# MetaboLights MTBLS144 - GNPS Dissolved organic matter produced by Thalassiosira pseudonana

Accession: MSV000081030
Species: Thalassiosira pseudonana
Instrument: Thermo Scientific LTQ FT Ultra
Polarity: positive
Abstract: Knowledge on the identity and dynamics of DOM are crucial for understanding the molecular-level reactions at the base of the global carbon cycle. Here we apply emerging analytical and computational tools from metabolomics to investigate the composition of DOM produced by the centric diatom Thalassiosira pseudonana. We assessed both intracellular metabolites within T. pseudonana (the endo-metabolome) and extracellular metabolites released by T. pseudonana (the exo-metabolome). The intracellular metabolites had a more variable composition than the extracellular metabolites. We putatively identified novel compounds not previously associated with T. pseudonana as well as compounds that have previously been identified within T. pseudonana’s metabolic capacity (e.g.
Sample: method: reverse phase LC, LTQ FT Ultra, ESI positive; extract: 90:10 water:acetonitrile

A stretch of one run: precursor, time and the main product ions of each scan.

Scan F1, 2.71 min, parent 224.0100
strong (>30%): 182.856
medium (5-30%): 177.855 181.914 183.877 193.202
weak (<5%): 177.087 180.915 179.107 165.105 139.072 149.089 164.129 163.106

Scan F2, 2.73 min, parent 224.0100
strong (>30%): 182.877
medium (5-30%): 182.027 177.965 139.117 149.178 183.871 164.200
weak (<5%): 165.101 193.980 189.075 195.097 122.126 150.026 162.018

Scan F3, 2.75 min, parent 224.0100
strong (>30%): 182.978
medium (5-30%): 181.952 177.969 165.053
weak (<5%): 181.068 183.800 177.133 180.069 149.045

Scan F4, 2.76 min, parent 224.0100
strong (>30%): 182.933
medium (5-30%): 177.991 181.991 177.134 139.038
weak (<5%): 149.126 184.034 180.115 164.930

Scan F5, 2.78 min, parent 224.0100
strong (>30%): 182.908
medium (5-30%): 177.917 181.926 176.971 181.003
weak (<5%): 139.083 165.041 195.129 179.076

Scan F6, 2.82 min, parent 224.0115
strong (>30%): 182.919
medium (5-30%): 177.941 181.991 181.079 139.111 177.045 195.222 165.155 188.986 149.087 179.072
weak (<5%): 172.043

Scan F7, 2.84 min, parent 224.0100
strong (>30%): 182.882
medium (5-30%): 181.905 177.885 148.980 194.957 183.817 161.195 139.057 165.138 189.163
weak (<5%): 176.980 186.082 200.802 150.038

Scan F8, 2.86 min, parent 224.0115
strong (>30%): 182.906
medium (5-30%): 181.840 177.928 179.943 149.065 139.012 176.982
weak (<5%): 181.058 165.046 178.984 183.940 166.218 195.997 188.826

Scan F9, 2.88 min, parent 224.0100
strong (>30%): 182.883
medium (5-30%): 182.009 177.959 195.166 165.162
weak (<5%): 183.951 177.117 122.112 149.022

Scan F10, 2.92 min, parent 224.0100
strong (>30%): 182.917
medium (5-30%): 178.063 181.938 177.038
weak (<5%): 200.864 149.070 180.949 120.072 180.062 139.024 165.016 178.997

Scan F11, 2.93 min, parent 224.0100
strong (>30%): 182.944
medium (5-30%): 181.926 177.888 120.048 165.157 179.892
weak (<5%): 194.926 181.097 177.026 148.944 194.009 187.154 139.120 184.007 200.887

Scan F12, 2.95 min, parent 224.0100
strong (>30%): 182.933
medium (5-30%): 120.114 181.837 177.798 149.111 183.785
weak (<5%): 139.062 187.027 195.022 176.991 180.109

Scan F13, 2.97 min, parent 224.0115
strong (>30%): 182.869 120.058
medium (5-30%): 181.959 178.041 148.991 177.070
weak (<5%): 180.009 164.961 195.003

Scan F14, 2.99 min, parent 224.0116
strong (>30%): 182.941 120.034
medium (5-30%): 182.045 177.854 121.063 176.999
weak (<5%): 148.948 187.080 179.064 195.059 163.166 122.155 179.996

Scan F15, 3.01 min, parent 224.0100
strong (>30%): 182.916 120.078
medium (5-30%): 181.916 177.911 121.088 186.990 177.048
weak (<5%): 167.067 195.115 181.076

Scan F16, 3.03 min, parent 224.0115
strong (>30%): 120.046 182.932
medium (5-30%): 181.926 177.956 121.049 183.883 195.145 187.133 181.039
weak (<5%): 165.026 149.057 167.107 163.071 176.988 201.120

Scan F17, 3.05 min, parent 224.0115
strong (>30%): 182.892 120.056
medium (5-30%): 182.006 178.024 121.012 195.142
weak (<5%): 139.186 149.048 177.140 179.080 191.094

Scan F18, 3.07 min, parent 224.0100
strong (>30%): 182.957 120.046
medium (5-30%): 181.984 177.970 121.050 179.862
weak (<5%): 181.044 200.914 179.013 188.042

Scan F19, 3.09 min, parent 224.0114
strong (>30%): 182.904 120.022
medium (5-30%): 181.894 177.932 177.056 180.945 178.961 194.934 121.007
weak (<5%): 180.027 149.113 164.068

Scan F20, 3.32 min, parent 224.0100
strong (>30%): 182.897
medium (5-30%): 181.906 184.009 178.050 149.037 177.008 180.953 195.121
weak (<5%): 165.134 195.983

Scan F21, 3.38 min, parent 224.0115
strong (>30%): 182.939
medium (5-30%): 181.931 177.901 180.927 183.972 177.172
weak (<5%): 139.033 179.188 165.055 149.080 194.955

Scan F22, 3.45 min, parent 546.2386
strong (>30%): 365.047 188.970 511.136 382.272
medium (5-30%): 334.766 316.895 382.831 492.322 498.725 381.328 499.748 505.481 504.537 519.263
weak (<5%): 400.826 456.705 171.059 475.074

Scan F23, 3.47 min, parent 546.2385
strong (>30%): 365.072 188.939 511.072
medium (5-30%): 171.114 382.092 502.133 492.524 239.168 510.161 501.158 299.025 469.928 499.782 335.186 380.969 286.969 493.259 481.103

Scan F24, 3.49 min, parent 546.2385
strong (>30%): 188.948 365.110 511.084
medium (5-30%): 500.556 498.833 335.145 171.082 416.115 317.075 504.690 491.476 519.814 501.529 381.107 414.215 454.922 298.792 509.820

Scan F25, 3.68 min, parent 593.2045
strong (>30%): 405.095 216.982
medium (5-30%): 406.139

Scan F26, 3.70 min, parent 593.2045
strong (>30%): 405.070 217.030
medium (5-30%): 405.994
weak (<5%): 218.095

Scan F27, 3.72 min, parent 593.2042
strong (>30%): 405.123 217.032
medium (5-30%): 406.172
weak (<5%): 546.839

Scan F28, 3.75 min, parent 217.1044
strong (>30%): 174.920 177.060 175.910
medium (5-30%): 170.994 173.892 181.188 172.895 155.122 181.978 183.783 119.145 130.078 180.101 171.978
weak (<5%): 127.130 139.171 191.093 162.868

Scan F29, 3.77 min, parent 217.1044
strong (>30%): 174.925 175.911 176.878
medium (5-30%): 173.085 170.952 181.052 127.001 173.890 172.102 155.090 132.927 167.980 163.117 169.908 147.134 187.912 111.071 186.080

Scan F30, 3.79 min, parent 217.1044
strong (>30%): 174.982 175.913
medium (5-30%): 173.922 177.068 171.078 173.129 156.100 161.071 153.152 188.220 154.040 170.082 164.173 136.047
weak (<5%): 171.842

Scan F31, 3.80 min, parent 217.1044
strong (>30%): 175.925 174.887 176.897
medium (5-30%): 189.128 155.080 171.095 173.931 172.866 186.217 169.912 139.058 157.113 188.058 182.980 100.055 144.973
weak (<5%): 152.952 67.096

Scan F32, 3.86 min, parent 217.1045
strong (>30%): 174.913 175.967 176.955 173.923
medium (5-30%): 170.892 187.970 172.864 158.070 152.005 170.160 189.123
weak (<5%): 181.087 127.137 155.124 194.954 156.007

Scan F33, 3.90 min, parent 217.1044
strong (>30%): 174.857 175.974 177.028
medium (5-30%): 170.920 173.928 170.130 173.009 172.118 155.125 185.102 181.018
weak (<5%): 129.089 159.866 157.054 156.105 146.981

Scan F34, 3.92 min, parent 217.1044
strong (>30%): 174.932 176.987 175.841
medium (5-30%): 172.834 173.862 170.075 181.116 170.990 189.179 172.055 146.972 152.104 111.068 99.029 188.229 160.896
weak (<5%): 151.062 128.088

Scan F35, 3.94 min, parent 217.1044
strong (>30%): 174.924 175.907 176.941 170.165 171.127
medium (5-30%): 173.982 189.099 172.951 181.160 111.009 155.028 172.048 186.156 185.070 187.930 160.073 156.115 119.926

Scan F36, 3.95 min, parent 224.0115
strong (>30%): 182.928 177.025 166.113
medium (5-30%): 182.058 177.987 120.000 167.082 184.039 149.081
weak (<5%): 181.042 179.946

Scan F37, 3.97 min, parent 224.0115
strong (>30%): 182.914 177.014 166.140
medium (5-30%): 181.887 178.104 167.147
weak (<5%): 149.022 187.167

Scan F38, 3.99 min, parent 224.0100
strong (>30%): 182.913 177.053 166.048
medium (5-30%): 178.036 181.920 149.010
weak (<5%): 180.945 167.111 195.898 187.934

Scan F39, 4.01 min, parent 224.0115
strong (>30%): 182.885 177.085 166.090
medium (5-30%): 181.967 177.956 149.119
weak (<5%): 167.020 119.961 181.131 183.949

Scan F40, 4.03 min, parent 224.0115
strong (>30%): 182.892 177.086
medium (5-30%): 166.035 178.009 181.899 167.070
weak (<5%): 183.894 149.086 179.958 195.179

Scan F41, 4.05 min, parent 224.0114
strong (>30%): 182.830 177.097 166.057
medium (5-30%): 177.983 181.953 167.119 180.966
weak (<5%): 195.097 178.976 183.843

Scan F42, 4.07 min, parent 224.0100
strong (>30%): 182.904
medium (5-30%): 177.038 181.888 166.058 178.018 149.072
weak (<5%): 194.768 191.824 139.067 183.793

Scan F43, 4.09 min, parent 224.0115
strong (>30%): 182.953
medium (5-30%): 177.079 166.043 181.908 148.965 178.068
weak (<5%): 195.184 180.099 167.046 183.861 181.041

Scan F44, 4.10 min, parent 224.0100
strong (>30%): 182.911
medium (5-30%): 177.076 181.989 165.997 178.110 192.177 149.065
weak (<5%): 188.995 183.802 181.039 196.020 194.989

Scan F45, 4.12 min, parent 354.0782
strong (>30%): 225.028
medium (5-30%): 207.916 176.979 278.950 130.054
weak (<5%): 260.993

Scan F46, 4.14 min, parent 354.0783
strong (>30%): 224.935
medium (5-30%): 207.909 177.033 278.949 130.011
weak (<5%): 260.966

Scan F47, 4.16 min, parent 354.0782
strong (>30%): 224.993
medium (5-30%): 207.951 278.972 177.003 130.045
weak (<5%): 260.923

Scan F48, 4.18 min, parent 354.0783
strong (>30%): 224.960
medium (5-30%): 207.926 177.037 278.942 130.072
weak (<5%): 260.928

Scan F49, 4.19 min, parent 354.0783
strong (>30%): 225.000
medium (5-30%): 207.931 176.977 278.975 129.987
weak (<5%): 260.876

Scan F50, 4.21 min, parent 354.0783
strong (>30%): 225.010
medium (5-30%): 207.908 177.067 278.965 130.076
weak (<5%): 261.011

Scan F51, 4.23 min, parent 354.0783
strong (>30%): 224.956
medium (5-30%): 207.841 177.057 278.977 130.064
weak (<5%): 261.005

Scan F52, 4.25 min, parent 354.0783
strong (>30%): 224.949
medium (5-30%): 207.887 177.009 278.946 130.022
weak (<5%): 260.988

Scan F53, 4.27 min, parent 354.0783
strong (>30%): 224.973
medium (5-30%): 207.893 177.062 278.915 130.053
weak (<5%): 260.978 121.982

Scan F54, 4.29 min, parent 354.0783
strong (>30%): 224.924
medium (5-30%): 207.887 177.030 278.971 130.034

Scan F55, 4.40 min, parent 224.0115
strong (>30%): 182.907
medium (5-30%): 181.893 177.052
weak (<5%): 149.077 150.153 166.151

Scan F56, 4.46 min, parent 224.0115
strong (>30%): 182.915
medium (5-30%): 181.830 149.004 176.987 177.988 195.161
weak (<5%): 159.105 180.982

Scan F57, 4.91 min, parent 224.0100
strong (>30%): 182.861
medium (5-30%): 181.983 177.062 181.116 179.929 178.024 183.820
weak (<5%): 149.018 179.111 164.138

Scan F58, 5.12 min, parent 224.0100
strong (>30%): 182.909
medium (5-30%): 181.970 183.826 178.095 180.971 195.953 149.054
weak (<5%): 164.117 165.058 177.035

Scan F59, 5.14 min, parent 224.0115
strong (>30%): 182.871
medium (5-30%): 181.976 181.098 177.939 149.136
weak (<5%): 183.866

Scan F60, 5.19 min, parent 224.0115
strong (>30%): 182.911
medium (5-30%): 181.935 177.955 176.968 183.797
weak (<5%): 149.090 181.037 139.027 164.019 200.902 163.102

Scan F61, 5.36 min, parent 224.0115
strong (>30%): 182.895
medium (5-30%): 182.003 180.167 178.040 165.001
weak (<5%): 187.029 148.989 166.100 181.091 200.911 179.051

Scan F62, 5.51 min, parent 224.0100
strong (>30%): 182.876
medium (5-30%): 181.991 176.980 149.025 179.092
weak (<5%): 122.132 183.934 195.059 180.879 180.066 178.068

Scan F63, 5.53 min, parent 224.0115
strong (>30%): 182.923
medium (5-30%): 181.960 177.998 183.923 191.986

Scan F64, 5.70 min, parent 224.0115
strong (>30%): 182.890
medium (5-30%): 182.013 177.930 181.005
weak (<5%): 183.896 177.046 195.121 149.186 122.053

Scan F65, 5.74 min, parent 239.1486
strong (>30%): 133.077 89.053
medium (5-30%): 177.060 195.048 151.070 197.950
weak (<5%): 196.987

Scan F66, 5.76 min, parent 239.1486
strong (>30%): 133.090 89.078
medium (5-30%): 176.979 195.049 151.041 197.977

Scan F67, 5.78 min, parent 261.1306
strong (>30%): 219.845 218.834
medium (5-30%): 214.852 216.037 201.823 200.945 217.989 217.160 224.914 224.037
weak (<5%): 233.226 236.776 237.849

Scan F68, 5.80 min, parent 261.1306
strong (>30%): 219.890 218.961
medium (5-30%): 220.889 228.173 215.849 215.059 236.983 201.002
weak (<5%): 217.970 201.971

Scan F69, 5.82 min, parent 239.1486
strong (>30%): 133.099 89.086
medium (5-30%): 177.089 195.057 151.019 197.927

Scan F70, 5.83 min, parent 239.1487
strong (>30%): 133.079 89.098
medium (5-30%): 177.034 195.055 151.051 197.940

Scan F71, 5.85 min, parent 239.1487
strong (>30%): 133.030 89.054
medium (5-30%): 177.048 195.027 197.841 151.075 196.954

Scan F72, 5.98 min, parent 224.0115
strong (>30%): 182.913
medium (5-30%): 181.940 180.060 177.131 177.936
weak (<5%): 149.085 139.062 196.156

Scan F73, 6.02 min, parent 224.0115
strong (>30%): 182.891
medium (5-30%): 181.914 180.010 139.056
weak (<5%): 178.012 189.973 183.971 149.021

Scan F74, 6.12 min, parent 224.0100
strong (>30%): 182.900
medium (5-30%): 176.954 182.086 139.127 195.089 149.048
weak (<5%): 180.110 178.091 178.936 194.005 163.057
